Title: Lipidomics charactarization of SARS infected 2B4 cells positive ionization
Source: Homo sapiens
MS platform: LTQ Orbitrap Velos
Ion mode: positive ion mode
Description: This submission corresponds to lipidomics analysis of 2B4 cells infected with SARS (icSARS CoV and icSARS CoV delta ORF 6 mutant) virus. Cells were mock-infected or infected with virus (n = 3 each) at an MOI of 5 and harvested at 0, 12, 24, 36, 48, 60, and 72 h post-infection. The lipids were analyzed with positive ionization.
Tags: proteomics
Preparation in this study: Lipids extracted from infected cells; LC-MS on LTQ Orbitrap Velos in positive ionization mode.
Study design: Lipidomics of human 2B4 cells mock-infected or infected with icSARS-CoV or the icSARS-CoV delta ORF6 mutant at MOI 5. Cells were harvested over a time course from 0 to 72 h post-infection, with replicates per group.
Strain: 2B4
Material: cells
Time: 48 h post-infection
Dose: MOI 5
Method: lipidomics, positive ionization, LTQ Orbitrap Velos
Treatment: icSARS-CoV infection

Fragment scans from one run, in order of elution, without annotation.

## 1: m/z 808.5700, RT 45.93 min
mass | 184.0339 | 625.5506 | 653.5867 | 749.5560
rel. int. | 1000 | 140 | 57 | 678

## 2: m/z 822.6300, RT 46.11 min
mass | 184.0117 | 184.9564 | 639.4619 | 681.6194 | 763.5417
rel. int. | 1000 | 94 | 48 | 164 | 106

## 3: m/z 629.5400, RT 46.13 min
mass | 269.1857 | 270.1957 | 341.2857 | 342.2885 | 343.2777
rel. int. | 49 | 53 | 666 | 1000 | 540

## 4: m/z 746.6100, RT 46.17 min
mass | 184.0352 | 185.0159 | 604.5994 | 605.5591 | 703.5107
rel. int. | 1000 | 130 | 42 | 335 | 42

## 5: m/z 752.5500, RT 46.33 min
mass | 363.2850 | 364.2559 | 365.2470 | 366.2648 | 388.2922 | 389.3264 | 390.2827 | 391.2916 | 392.2841 | 393.2944 | 394.3066 | 611.5649 | 734.5775
rel. int. | 293 | 293 | 95 | 46 | 44 | 132 | 1000 | 66 | 146 | 139 | 80 | 810 | 252

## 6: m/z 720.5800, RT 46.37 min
mass | 184.0034 | 185.0052 | 186.0085 | 579.5381
rel. int. | 1000 | 176 | 68 | 185

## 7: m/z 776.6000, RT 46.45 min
mass | 184.0267 | 185.0019 | 186.0081 | 387.2871 | 390.2692 | 392.2944 | 758.6018
rel. int. | 1000 | 265 | 90 | 73 | 205 | 82 | 51

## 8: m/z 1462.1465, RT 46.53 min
mass | 718.5960 | 719.3204 | 732.6372 | 744.6400 | 758.6489 | 901.6838 | 927.7042 | 1403.1210
rel. int. | 870 | 42 | 127 | 1000 | 136 | 69 | 73 | 54

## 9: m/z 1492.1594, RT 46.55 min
mass | 718.6116 | 732.6162 | 744.6506 | 745.6586 | 746.6473 | 747.6326 | 748.6251 | 758.7251 | 760.6250 | 762.6713 | 774.6169 | 788.7444 | 957.7505 | 1433.2952
rel. int. | 771 | 246 | 289 | 104 | 165 | 122 | 315 | 71 | 175 | 60 | 1000 | 144 | 55 | 79

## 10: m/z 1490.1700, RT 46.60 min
mass | 718.6808 | 720.6665 | 744.6302 | 745.6278 | 746.6429 | 758.7074 | 759.6396 | 760.6528 | 771.6699 | 772.6030 | 927.7383 | 928.7047 | 929.7568 | 1431.1642
rel. int. | 48 | 49 | 767 | 1000 | 969 | 130 | 125 | 121 | 76 | 83 | 55 | 69 | 57 | 73

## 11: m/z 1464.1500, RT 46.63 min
mass | 718.6141 | 719.6322 | 720.6364 | 732.6196 | 733.7177 | 734.7578 | 744.6317 | 745.6440 | 746.6454 | 758.7069 | 759.7094 | 760.7557 | 929.8186 | 1405.2108
rel. int. | 762 | 792 | 576 | 106 | 118 | 78 | 586 | 895 | 1000 | 66 | 127 | 107 | 77 | 126

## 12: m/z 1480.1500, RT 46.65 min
mass | 718.6223 | 719.6356 | 720.6193 | 733.6099 | 734.5991 | 735.7294 | 744.7242 | 745.6572 | 746.6324 | 760.6434 | 761.6577 | 762.6211 | 775.6722 | 1421.1877
rel. int. | 533 | 962 | 591 | 153 | 234 | 260 | 144 | 222 | 236 | 647 | 1000 | 648 | 183 | 184

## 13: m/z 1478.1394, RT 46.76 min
mass | 718.6134 | 732.6034 | 734.5969 | 744.6515 | 758.6542 | 760.6088 | 774.6107 | 901.6653 | 943.7466 | 1419.1311
rel. int. | 898 | 161 | 229 | 228 | 52 | 1000 | 132 | 47 | 72 | 79

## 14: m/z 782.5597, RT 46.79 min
mass | 184.0498 | 599.5703 | 627.5657 | 641.5795 | 723.5409
rel. int. | 285 | 79 | 1000 | 67 | 465

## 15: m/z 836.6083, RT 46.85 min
mass | 184.0175 | 651.5883 | 776.5798 | 777.6417
rel. int. | 1000 | 729 | 102 | 63

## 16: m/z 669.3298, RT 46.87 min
mass | 277.3068 | 295.2428 | 339.9650 | 557.3981 | 613.4700 | 652.2347
rel. int. | 107 | 847 | 249 | 55 | 508 | 1000

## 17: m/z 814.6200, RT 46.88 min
mass | 183.9981 | 185.0059 | 186.0282 | 629.5663 | 755.5583
rel. int. | 1000 | 233 | 70 | 163 | 47

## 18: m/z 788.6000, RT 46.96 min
mass | 184.0023 | 185.0055 | 185.9822 | 603.5583
rel. int. | 1000 | 225 | 74 | 198

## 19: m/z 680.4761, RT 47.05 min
mass | 184.1134 | 535.6954 | 557.5406 | 568.4327 | 623.4716 | 624.4263 | 662.5806 | 663.5532
rel. int. | 57 | 98 | 63 | 120 | 176 | 1000 | 114 | 196

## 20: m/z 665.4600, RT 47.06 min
mass | 552.3899 | 553.3690 | 608.5111 | 609.4051 | 610.1832
rel. int. | 63 | 129 | 252 | 1000 | 42

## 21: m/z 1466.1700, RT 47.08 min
mass | 718.6195 | 719.6248 | 720.6112 | 721.6177 | 733.7543 | 734.6392 | 745.6833 | 746.6509 | 747.6514 | 748.6549 | 760.6296 | 761.6874 | 762.6851 | 1407.2848
rel. int. | 491 | 577 | 730 | 152 | 114 | 133 | 135 | 972 | 1000 | 788 | 169 | 109 | 102 | 127

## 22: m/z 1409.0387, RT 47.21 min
mass | 690.6711 | 691.5697 | 703.4996 | 718.7085 | 719.6370 | 720.3678 | 732.6115 | 733.6682 | 745.5144 | 747.5282 | 804.7758 | 873.7094 | 917.7864 | 1349.9854
rel. int. | 323 | 270 | 111 | 1000 | 638 | 127 | 109 | 127 | 143 | 90 | 86 | 132 | 139 | 111

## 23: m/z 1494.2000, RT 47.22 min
mass | 720.6378 | 734.5933 | 746.6752 | 747.6608 | 748.6555 | 749.6155 | 760.6550 | 761.6707 | 762.6562 | 774.6421 | 775.6343 | 930.7169 | 931.7346 | 1435.1919
rel. int. | 114 | 115 | 684 | 1000 | 711 | 71 | 230 | 170 | 132 | 140 | 74 | 87 | 57 | 104

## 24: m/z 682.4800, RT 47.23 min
mass | 256.2748 | 264.2574 | 345.2690 | 502.5029 | 503.3012 | 504.5027 | 520.5961 | 536.5666 | 558.5260 | 626.0771 | 626.7069 | 664.5529 | 665.5508 | 673.8093
rel. int. | 46 | 851 | 89 | 1000 | 44 | 139 | 312 | 278 | 328 | 44 | 50 | 69 | 208 | 100

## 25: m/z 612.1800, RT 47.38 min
mass | 149.0440 | 221.0831 | 223.0794 | 239.0938 | 281.0501 | 285.0081 | 286.0084 | 287.0053 | 299.0603 | 301.0573 | 355.0680 | 356.0684 | 357.0655 | 402.9807
rel. int. | 190 | 284 | 124 | 164 | 109 | 344 | 149 | 246 | 184 | 146 | 642 | 379 | 1000 | 120

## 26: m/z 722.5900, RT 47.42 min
mass | 184.0400 | 185.0488 | 186.0397 | 364.2605 | 663.4880
rel. int. | 1000 | 298 | 120 | 76 | 472

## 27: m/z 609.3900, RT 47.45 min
mass | 355.0717 | 496.3036 | 497.3003 | 552.3959 | 553.3668 | 554.0846
rel. int. | 524 | 41 | 86 | 234 | 1000 | 48

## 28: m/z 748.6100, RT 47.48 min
mass | 184.0681 | 185.0639 | 186.0677 | 364.3094
rel. int. | 1000 | 281 | 111 | 69

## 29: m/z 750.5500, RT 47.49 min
mass | 184.0436 | 185.0288 | 186.0585 | 359.2502 | 361.3221 | 364.2607 | 365.2714 | 387.3046 | 390.2846 | 392.2961 | 609.5586 | 732.5733
rel. int. | 218 | 101 | 89 | 184 | 157 | 1000 | 52 | 451 | 646 | 543 | 123 | 332

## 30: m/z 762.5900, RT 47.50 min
mass | 184.0306 | 185.0230 | 186.0015
rel. int. | 1000 | 286 | 105

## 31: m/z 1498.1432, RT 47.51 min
mass | 722.6231 | 736.5142 | 748.6526 | 749.7485 | 750.7394 | 751.8306 | 761.7327 | 762.5901 | 763.7123 | 766.6078 | 776.8655 | 777.7217 | 794.6389 | 795.7980
rel. int. | 558 | 351 | 594 | 556 | 1000 | 250 | 260 | 317 | 247 | 251 | 279 | 267 | 341 | 308

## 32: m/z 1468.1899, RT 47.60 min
mass | 720.6368 | 721.6269 | 722.6315 | 734.6348 | 735.6388 | 736.7322 | 746.6226 | 747.6464 | 748.6451 | 760.6482 | 761.7267 | 762.7008 | 930.8251 | 1409.1733
rel. int. | 609 | 906 | 522 | 100 | 142 | 77 | 522 | 1000 | 624 | 83 | 183 | 95 | 96 | 128

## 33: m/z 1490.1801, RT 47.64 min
mass | 718.5864 | 720.6592 | 744.6172 | 745.7463 | 746.6627 | 758.6491 | 760.6523 | 770.6546 | 772.6575 | 927.7596 | 1431.1727
rel. int. | 84 | 75 | 631 | 51 | 1000 | 116 | 111 | 61 | 163 | 63 | 64

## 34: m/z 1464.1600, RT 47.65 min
mass | 718.6401 | 720.6498 | 732.6616 | 734.7564 | 744.6354 | 745.9343 | 746.6682 | 758.6386 | 760.6882 | 901.6813 | 929.7449 | 1405.2739
rel. int. | 549 | 382 | 99 | 45 | 274 | 58 | 1000 | 51 | 102 | 68 | 49 | 72

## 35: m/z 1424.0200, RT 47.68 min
mass | 678.6267 | 703.7006 | 704.7352 | 706.6385 | 718.5356 | 719.6941 | 720.7029 | 721.6478 | 732.5948 | 734.7197 | 746.7333 | 901.6803 | 903.8057 | 904.6862
rel. int. | 182 | 163 | 428 | 500 | 1000 | 216 | 789 | 409 | 109 | 122 | 365 | 217 | 118 | 514

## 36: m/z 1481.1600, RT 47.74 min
mass | 720.6531 | 721.6506 | 734.6244 | 735.6876 | 746.6552 | 747.6470 | 748.6368 | 749.6329 | 760.6354 | 761.6292 | 774.6382 | 775.7303 | 944.6935 | 1422.1990
rel. int. | 982 | 1000 | 307 | 315 | 346 | 408 | 76 | 75 | 703 | 781 | 145 | 129 | 107 | 129

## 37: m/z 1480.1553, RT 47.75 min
mass | 719.6515 | 720.6091 | 733.6111 | 734.6034 | 746.6194 | 747.6426 | 748.5872 | 760.6067 | 761.6144 | 762.6936 | 774.6320 | 943.7390 | 1421.1873
rel. int. | 59 | 1000 | 48 | 320 | 433 | 66 | 81 | 761 | 64 | 42 | 136 | 93 | 72

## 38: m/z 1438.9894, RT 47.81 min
mass | 692.6404 | 718.6683 | 719.6094 | 720.6418 | 721.5944 | 732.6421 | 733.6273 | 734.6631 | 735.7174 | 746.6528 | 747.6274 | 901.6738 | 902.6964 | 1380.2549
rel. int. | 49 | 588 | 651 | 897 | 1000 | 163 | 123 | 77 | 114 | 71 | 46 | 55 | 52 | 128

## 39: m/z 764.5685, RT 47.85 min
mass | 102.1273 | 184.0725 | 185.0757 | 186.0770 | 387.2866
rel. int. | 1000 | 404 | 96 | 108 | 69

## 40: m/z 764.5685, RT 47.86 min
mass | 184.0530 | 185.0652 | 186.1029 | 378.2643 | 387.3187 | 392.3013 | 404.4260 | 406.4335 | 579.6879 | 623.5466 | 663.4988 | 746.6288
rel. int. | 441 | 155 | 158 | 1000 | 532 | 174 | 161 | 65 | 89 | 686 | 108 | 145

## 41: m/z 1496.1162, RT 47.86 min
mass | 721.6715 | 722.6553 | 735.6213 | 746.6033 | 747.6373 | 748.6394 | 749.6494 | 750.6088 | 760.5526 | 761.6460 | 762.6443 | 763.6545 | 775.6716 | 1437.2458
rel. int. | 196 | 153 | 177 | 303 | 735 | 1000 | 747 | 238 | 137 | 284 | 292 | 137 | 165 | 112

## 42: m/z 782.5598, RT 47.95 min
mass | 184.0116 | 599.5443 | 627.5780 | 641.5745 | 723.5138 | 724.2117
rel. int. | 647 | 183 | 547 | 414 | 1000 | 47

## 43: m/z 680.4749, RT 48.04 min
mass | 185.2210 | 322.2699 | 341.3621 | 560.6988 | 582.3604 | 583.6836 | 620.4148 | 624.4962 | 662.5414 | 663.5756 | 669.5260
rel. int. | 64 | 50 | 95 | 80 | 63 | 84 | 41 | 367 | 253 | 1000 | 95

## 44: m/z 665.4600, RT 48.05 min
mass | 552.3862 | 553.3596 | 608.4869 | 609.4184 | 610.1699
rel. int. | 62 | 133 | 230 | 1000 | 42

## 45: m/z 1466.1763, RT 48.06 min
mass | 720.6598 | 734.6740 | 746.6677 | 747.6033 | 760.7087 | 903.7427 | 929.7085 | 1407.1965
rel. int. | 917 | 137 | 1000 | 62 | 162 | 88 | 84 | 64

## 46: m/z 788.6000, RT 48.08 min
mass | 183.9882 | 184.9846 | 185.9787 | 603.5454
rel. int. | 1000 | 180 | 41 | 102

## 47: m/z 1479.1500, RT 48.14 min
mass | 718.6088 | 719.5955 | 720.7447 | 721.6098 | 732.5784 | 733.5583 | 746.6152 | 747.6254 | 758.5962 | 759.6110 | 760.6006 | 761.6259 | 773.7014 | 1420.2037
rel. int. | 686 | 703 | 323 | 348 | 538 | 583 | 951 | 1000 | 261 | 309 | 722 | 796 | 157 | 189

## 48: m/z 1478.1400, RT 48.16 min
mass | 718.6047 | 720.6255 | 732.6143 | 734.5999 | 744.6940 | 746.6652 | 758.6221 | 760.6348 | 772.6395 | 774.6453 | 915.7046 | 929.6252 | 943.7096 | 1419.2518
rel. int. | 674 | 372 | 614 | 135 | 126 | 1000 | 239 | 833 | 109 | 107 | 80 | 46 | 63 | 113

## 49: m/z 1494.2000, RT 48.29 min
mass | 720.6281 | 721.7102 | 734.6240 | 746.6617 | 747.6483 | 748.6814 | 760.6403 | 761.6843 | 762.6763 | 773.6663 | 774.6541 | 930.7015 | 931.8240 | 1435.1266
rel. int. | 125 | 80 | 112 | 531 | 1000 | 538 | 195 | 164 | 107 | 103 | 132 | 88 | 71 | 101

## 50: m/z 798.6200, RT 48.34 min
mass | 184.0158 | 184.9889 | 186.0514 | 657.5661 | 755.5414
rel. int. | 1000 | 198 | 44 | 50 | 255

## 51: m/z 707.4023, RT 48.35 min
mass | 184.0049 | 184.9944 | 321.9721 | 333.3216 | 351.3107 | 566.5364 | 690.2550
rel. int. | 1000 | 149 | 243 | 232 | 848 | 50 | 593

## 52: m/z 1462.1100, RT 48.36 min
mass | 716.6715 | 718.6010 | 720.7437 | 730.6974 | 732.6670 | 742.6758 | 744.6720 | 746.5758 | 758.7157 | 772.6780 | 925.7866 | 927.8699 | 942.6980
rel. int. | 200 | 748 | 132 | 63 | 124 | 49 | 1000 | 345 | 132 | 55 | 52 | 79 | 43

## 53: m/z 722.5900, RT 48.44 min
mass | 184.0725 | 185.0761 | 186.0768
rel. int. | 1000 | 262 | 108

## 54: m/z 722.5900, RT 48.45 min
mass | 183.9979 | 185.0037 | 186.0215 | 364.2412 | 663.4656
rel. int. | 1000 | 336 | 145 | 63 | 155

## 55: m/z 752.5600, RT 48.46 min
mass | 361.2559 | 364.2529 | 389.2878 | 390.2560 | 392.2810 | 611.6266 | 734.5721
rel. int. | 250 | 752 | 330 | 86 | 1000 | 126 | 246

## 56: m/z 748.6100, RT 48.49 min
mass | 184.0253 | 185.0056 | 186.0096 | 364.2667 | 385.2344
rel. int. | 1000 | 278 | 116 | 143 | 49

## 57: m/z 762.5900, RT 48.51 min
mass | 184.0232 | 185.0087 | 186.0184 | 378.2953 | 577.5615
rel. int. | 1000 | 249 | 119 | 41 | 77

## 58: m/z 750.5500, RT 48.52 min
mass | 184.0401 | 185.0222 | 186.1083 | 359.2355 | 361.2308 | 364.2636 | 365.2835 | 387.2896 | 390.2456 | 392.2870 | 609.5831 | 707.5217 | 732.5550
rel. int. | 99 | 46 | 46 | 125 | 166 | 1000 | 53 | 455 | 643 | 500 | 150 | 264 | 330

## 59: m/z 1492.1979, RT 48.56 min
mass | 720.6608 | 746.6700 | 747.7083 | 760.6658 | 772.6797 | 929.7446 | 1433.2301
rel. int. | 89 | 1000 | 58 | 210 | 101 | 81 | 48

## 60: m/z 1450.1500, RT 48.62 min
mass | 690.6718 | 703.7209 | 704.5852 | 706.5961 | 718.6785 | 720.6475 | 732.5596 | 744.7220 | 746.6834 | 747.6072 | 758.7144 | 760.7419 | 929.7244 | 930.7008
rel. int. | 215 | 225 | 681 | 629 | 1000 | 222 | 664 | 486 | 774 | 443 | 188 | 318 | 185 | 319
